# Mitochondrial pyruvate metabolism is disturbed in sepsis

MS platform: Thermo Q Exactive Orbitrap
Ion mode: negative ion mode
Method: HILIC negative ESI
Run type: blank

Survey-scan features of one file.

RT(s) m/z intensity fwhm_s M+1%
47 109.029 3.7e7 2 -
47 123.045 3.7e7 2 -
49 161.046 4.6e7 8 -
49 87.045 2.7e7 80 -
49 109.030 2.9e8 4 -
49 123.045 2.6e8 5 -
49 151.040 6.6e7 5 -
49 165.056 5.4e7 5 10
53 109.030 1.5e8 2 -
53 151.040 5.1e7 2 -
54 116.929 5.7e7 8 -
55 123.045 2.1e8 3 -
56 109.030 3.0e8 5 -
60 123.045 2.5e8 5 8
60 151.040 5.9e7 17 -
60 161.046 5.0e7 7 7
60 165.056 4.4e7 10 -
62 116.929 4.9e7 7 -
64 109.030 3.0e8 3 -
64 123.045 2.1e8 7 -
64 161.046 4.8e7 5 -
65 123.045 1.4e8 2 -
68 161.046 4.4e7 3 -
70 123.045 1.5e8 2 -
70 161.046 4.9e7 5 -
71 123.045 1.4e8 3 -
73 109.029 2.3e8 4 -
76 109.030 2.6e8 5 -
76 123.045 1.6e8 7 -
76 235.973 5.6e7 34 -
76 236.971 3.9e7 26 -
76 161.046 4.8e7 3 -
76 116.929 4.6e7 3 -
77 109.030 2.0e8 2 -
77 123.045 1.3e8 2 10
77 116.929 4.1e7 3 -
81 109.030 1.4e8 2 -
81 123.045 1.0e8 3 -
84 123.045 1.4e8 10 -
84 161.046 4.7e7 16 -
85 109.029 2.0e8 3 -
85 123.045 1.2e8 2 -
88 116.929 3.9e7 10 -
89 109.029 2.2e8 4 -
90 109.030 1.6e8 3 -
91 109.029 2.2e8 8 -
96 123.045 7.2e7 2 -
97 123.045 1.3e8 8 -
97 186.100 2.8e7 3 7
99 109.029 1.3e8 2 -
100 109.030 1.8e8 2 -
100 123.045 1.1e8 3 -
100 151.040 2.7e7 31 -
102 109.030 1.4e8 3 -
103 103.040 5.8e7 3 -
103 101.024 4.3e7 3 -
103 87.009 3.9e7 2 -
105 115.040 9.9e7 2 5
106 115.040 9.6e7 7 6
106 75.009 3.5e7 4 -
108 101.024 7.0e7 3 -
108 103.040 5.6e7 5 -
109 123.045 4.0e7 6 -
109 109.029 7.1e7 2 -
111 131.035 2.5e7 9 -
112 75.009 5.9e7 5 -
112 109.029 9.7e7 7 -
112 87.009 7.7e7 19 -
112 101.024 7.6e7 16 5
112 103.040 6.9e7 11 5
112 161.046 4.9e7 30 -
112 119.035 4.4e7 19 4
113 89.025 6.0e7 3 4
113 117.019 4.9e7 19 4
113 133.051 3.0e7 17 5
113 115.040 8.8e7 5 -
113 101.024 6.9e7 3 5
113 133.014 2.5e7 18 4
114 89.024 6.3e7 13 -
114 75.009 5.9e7 9 2
117 115.040 6.1e7 4 -
117 89.024 5.9e7 6 -
121 109.029 1.2e8 8 -
121 123.045 7.3e7 2 -
122 89.024 4.9e7 8 -
122 75.009 4.2e7 7 -
122 123.045 6.3e7 3 -
124 116.929 3.2e7 8 -
124 123.045 6.7e7 3 -
125 116.929 3.7e7 2 -
127 116.929 3.7e7 3 -
128 235.973 5.7e7 66 2
128 236.971 3.5e7 41 7
131 116.929 3.8e7 6 -
133 109.030 1.3e8 3 -
133 161.046 4.1e7 13 -
133 116.929 3.0e7 2 -
135 109.030 9.6e7 2 -
143 123.045 8.6e7 3 8
143 151.040 2.4e7 24 -
